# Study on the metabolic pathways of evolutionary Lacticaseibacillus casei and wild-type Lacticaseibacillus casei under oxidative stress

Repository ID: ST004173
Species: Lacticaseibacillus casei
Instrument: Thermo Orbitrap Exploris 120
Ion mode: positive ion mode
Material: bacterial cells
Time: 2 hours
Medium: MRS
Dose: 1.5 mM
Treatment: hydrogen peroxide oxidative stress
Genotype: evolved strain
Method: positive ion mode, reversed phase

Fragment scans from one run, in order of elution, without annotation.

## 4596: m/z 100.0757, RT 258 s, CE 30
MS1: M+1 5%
over 50%: 100.076
up to 5%: 59.060

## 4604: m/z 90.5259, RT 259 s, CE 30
over 50%: 44.049
up to 5%: 43.032 72.081 88.004

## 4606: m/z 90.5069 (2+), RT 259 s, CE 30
over 50%: 44.049
up to 5%: 45.053 52.339 72.044 72.081 125.956 147.299

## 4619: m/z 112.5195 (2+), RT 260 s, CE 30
over 50%: 79.997 89.002 91.505 100.510
5 to 20%: 84.994 90.001 92.006 92.503 101.011 101.509 112.519 117.959 135.970 140.975

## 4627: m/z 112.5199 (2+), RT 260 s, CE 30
over 50%: 89.002 91.505 100.510
20 to 50%: 79.997
5 to 20%: 84.994 90.001 92.006 92.503 101.011 101.509 112.519 117.959 135.970 140.976

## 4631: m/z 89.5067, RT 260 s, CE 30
over 50%: 44.049
up to 5%: 42.034 45.034 46.065 71.068 72.044 72.081 77.999 87.004

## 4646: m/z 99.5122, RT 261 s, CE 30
over 50%: 58.029 69.033 72.044 82.064 83.013 83.086

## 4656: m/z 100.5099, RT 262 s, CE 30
over 50%: 59.060
5 to 20%: 60.044

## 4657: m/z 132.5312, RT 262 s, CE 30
over 50%: 86.096
20 to 50%: 112.018
5 to 20%: 79.997 87.100 89.002
up to 5%: 42.034 88.004 91.009 92.006 100.014 101.011 111.020 113.017 117.960

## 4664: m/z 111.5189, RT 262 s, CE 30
over 50%: 78.999 88.004
20 to 50%: 42.034 79.997 83.997 89.002
5 to 20%: 69.994 84.994 91.009 98.000 100.014
up to 5%: 70.992 93.002 97.009

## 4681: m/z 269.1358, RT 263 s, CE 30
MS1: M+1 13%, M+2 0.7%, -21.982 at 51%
over 50%: 269.136
5 to 20%: 197.115

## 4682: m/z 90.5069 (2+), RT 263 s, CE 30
over 50%: 44.049
up to 5%: 45.053 66.649 72.081 73.741 86.957 88.004

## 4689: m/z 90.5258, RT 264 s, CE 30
over 50%: 44.049
up to 5%: 45.053 72.081

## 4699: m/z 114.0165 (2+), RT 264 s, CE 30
over 50%: 91.000 93.503 102.509 114.017
20 to 50%: 68.049 81.995 86.060 93.005
5 to 20%: 90.001 90.502 92.503 96.044 101.509 102.010

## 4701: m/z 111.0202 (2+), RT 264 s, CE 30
over 50%: 78.999 90.507 99.512 111.020
20 to 50%: 88.004
5 to 20%: 69.994 83.997 91.009 91.505 100.014 100.510 115.964 133.975 138.980

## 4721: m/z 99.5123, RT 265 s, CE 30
over 50%: 58.029 69.033 72.044 83.012 83.049

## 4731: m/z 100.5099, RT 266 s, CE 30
over 50%: 59.060
5 to 20%: 60.044

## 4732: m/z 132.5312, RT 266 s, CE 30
over 50%: 86.096
20 to 50%: 112.018
5 to 20%: 79.997 87.100 89.002 100.014 111.020
up to 5%: 42.034 88.004 91.009 92.006 101.011 113.017 117.960

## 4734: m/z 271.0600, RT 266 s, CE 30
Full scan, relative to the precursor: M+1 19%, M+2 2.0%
over 50%: 271.060
up to 5%: 215.069

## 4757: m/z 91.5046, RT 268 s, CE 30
over 50%: 44.049 45.053
20 to 50%: 89.001

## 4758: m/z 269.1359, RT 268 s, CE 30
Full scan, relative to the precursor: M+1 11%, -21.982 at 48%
over 50%: 269.136
5 to 20%: 197.115
up to 5%: 71.005

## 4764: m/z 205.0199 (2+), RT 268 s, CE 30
over 50%: 116.972 270.052
20 to 50%: 139.988
5 to 20%: 57.935 62.222 73.028 98.961 126.968 176.971 188.071 271.056 341.790
up to 5%: 175.942 259.490

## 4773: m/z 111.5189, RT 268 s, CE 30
over 50%: 78.999 88.004
20 to 50%: 42.034 79.997 83.997 89.002
5 to 20%: 69.994 84.994 91.008 98.000 100.014
up to 5%: 93.002 97.009 98.997

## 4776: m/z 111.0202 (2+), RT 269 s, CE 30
over 50%: 78.999 90.507 99.512 111.020
20 to 50%: 88.004
5 to 20%: 69.994 79.997 83.997 91.505 100.014 100.510 115.964 133.975 138.980

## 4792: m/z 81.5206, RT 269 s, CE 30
over 50%: 54.034
20 to 50%: 40.018
5 to 20%: 79.928

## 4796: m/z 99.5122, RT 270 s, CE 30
over 50%: 58.029 69.034 82.065

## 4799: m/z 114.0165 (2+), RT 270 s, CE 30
over 50%: 91.001 93.503 102.508 114.017
20 to 50%: 68.049 81.995 93.005 102.010
5 to 20%: 86.060 90.001 90.502 96.045 101.509 144.973

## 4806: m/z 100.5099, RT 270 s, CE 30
over 50%: 59.060
5 to 20%: 60.045

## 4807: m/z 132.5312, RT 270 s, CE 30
over 50%: 86.096
20 to 50%: 112.018
5 to 20%: 79.997 87.100 89.002 91.009 100.014 101.011 111.020
up to 5%: 42.034 88.004 92.006 113.017 117.960

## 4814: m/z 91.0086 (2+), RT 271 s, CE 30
over 50%: 44.049 45.053 61.464
20 to 50%: 47.229

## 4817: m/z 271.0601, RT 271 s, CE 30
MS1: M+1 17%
over 50%: 271.060
up to 5%: 126.009

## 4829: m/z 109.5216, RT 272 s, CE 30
over 50%: 77.999 87.004
20 to 50%: 89.008 98.014
5 to 20%: 42.034 68.993 82.997
up to 5%: 67.054 77.001 82.065 85.007 86.006 90.009 99.013

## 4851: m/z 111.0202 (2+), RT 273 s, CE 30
over 50%: 90.507 99.512 111.020
20 to 50%: 78.999 88.004
5 to 20%: 69.994 83.997 91.009 91.505 100.510 115.964 133.975 138.980
up to 5%: 79.997

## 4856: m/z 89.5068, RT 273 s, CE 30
over 50%: 44.049
up to 5%: 42.034 46.065 47.069 60.044 71.069 72.044 72.081 77.999 87.004

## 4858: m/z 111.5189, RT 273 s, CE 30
over 50%: 78.999 88.004
20 to 50%: 42.034 79.997 83.997 89.002
5 to 20%: 69.994 84.994 91.009 100.014
up to 5%: 70.992 93.002 97.010 98.000

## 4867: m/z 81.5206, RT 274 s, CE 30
over 50%: 54.034
20 to 50%: 40.018 42.034

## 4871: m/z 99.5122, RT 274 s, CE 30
over 50%: 58.029 69.034
20 to 50%: 71.049

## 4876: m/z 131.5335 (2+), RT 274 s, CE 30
over 50%: 86.096 90.507 99.512 111.020
5 to 20%: 78.999 88.004 91.009 91.505 100.014 100.510 111.522 112.018 131.533
up to 5%: 69.994

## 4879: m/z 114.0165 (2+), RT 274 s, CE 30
over 50%: 91.001 93.503 102.509 114.017
20 to 50%: 68.049 81.995 93.005 102.010
5 to 20%: 86.060 92.504 96.044 101.509 134.530 139.968

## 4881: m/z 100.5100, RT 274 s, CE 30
over 50%: 59.060
5 to 20%: 60.044

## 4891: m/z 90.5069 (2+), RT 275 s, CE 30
over 50%: 44.049

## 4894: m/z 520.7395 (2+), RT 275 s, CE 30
over 50%: 129.055 279.001 425.059 629.334 691.336
20 to 50%: 109.101 133.086 203.180 291.001 365.038 630.341 647.347 692.344
5 to 20%: 732.359

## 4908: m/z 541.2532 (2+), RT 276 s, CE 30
over 50%: 129.055 279.001 629.336 691.336
20 to 50%: 133.086 233.189 263.197 425.061 689.315 692.335 765.409 788.295 1010.550

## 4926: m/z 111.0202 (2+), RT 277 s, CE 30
over 50%: 90.507 99.512 111.020
20 to 50%: 78.999 88.004
5 to 20%: 69.994 79.997 83.997 91.505 100.014 100.510 115.964 133.975 138.980

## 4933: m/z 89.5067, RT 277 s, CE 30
over 50%: 44.049
up to 5%: 45.034 46.065 47.068 72.044 72.081 87.004

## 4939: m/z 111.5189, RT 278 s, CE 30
over 50%: 78.999 88.004
20 to 50%: 42.034 79.997 83.997 89.002
5 to 20%: 69.994 84.994 91.009 93.002 98.000 100.014
up to 5%: 70.991 98.997

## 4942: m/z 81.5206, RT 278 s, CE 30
over 50%: 54.034
5 to 20%: 53.039

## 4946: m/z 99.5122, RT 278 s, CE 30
over 50%: 58.029 69.034 72.044 82.065
20 to 50%: 41.022 66.079 83.085 85.030

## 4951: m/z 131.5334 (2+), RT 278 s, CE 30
over 50%: 86.096 90.507 99.512 111.020
5 to 20%: 78.999 88.004 91.009 91.505 100.014 100.510 111.522 112.018 115.964 131.533

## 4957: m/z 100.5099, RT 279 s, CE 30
over 50%: 59.060
5 to 20%: 60.044

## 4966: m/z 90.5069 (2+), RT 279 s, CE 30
over 50%: 44.049
up to 5%: 45.053 48.242 66.423 70.912 88.004 163.172

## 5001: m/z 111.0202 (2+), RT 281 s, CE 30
over 50%: 90.507 99.512 111.020
20 to 50%: 78.999 88.004
5 to 20%: 69.994 83.997 91.009 91.505 100.014 100.510 115.964 133.975 138.980

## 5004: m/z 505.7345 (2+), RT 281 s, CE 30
over 50%: 129.055 629.334 691.336
20 to 50%: 630.338 647.339 692.339 732.365
5 to 20%: 395.047 571.325 575.325 627.316 645.328 670.363 733.356

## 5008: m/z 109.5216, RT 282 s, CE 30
over 50%: 77.999 87.004
20 to 50%: 89.008 98.014
5 to 20%: 42.034 68.993 77.001 86.006
up to 5%: 65.993 82.065 82.997 88.004 90.009 99.014

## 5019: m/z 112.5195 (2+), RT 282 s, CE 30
over 50%: 79.997 91.505 100.510
20 to 50%: 89.002
5 to 20%: 80.995 84.994 92.006 92.503 101.011 101.509 112.519 117.959 135.970 140.975

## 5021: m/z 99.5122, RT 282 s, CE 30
over 50%: 58.029 69.034 72.045 82.065
20 to 50%: 92.994

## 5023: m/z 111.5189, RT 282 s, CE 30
over 50%: 78.999 88.004
20 to 50%: 42.034 79.997 83.997 89.002
5 to 20%: 69.994 84.994 91.009 98.000 100.014
up to 5%: 70.992 93.002 98.998

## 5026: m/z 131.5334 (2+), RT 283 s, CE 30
over 50%: 86.096 90.507 99.512 111.020
5 to 20%: 78.999 88.004 91.009 91.505 100.014 100.510 111.522 112.018 131.533
up to 5%: 138.980

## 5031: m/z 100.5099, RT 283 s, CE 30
over 50%: 59.060
5 to 20%: 60.044

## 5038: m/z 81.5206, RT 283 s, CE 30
over 50%: 54.034
20 to 50%: 40.018
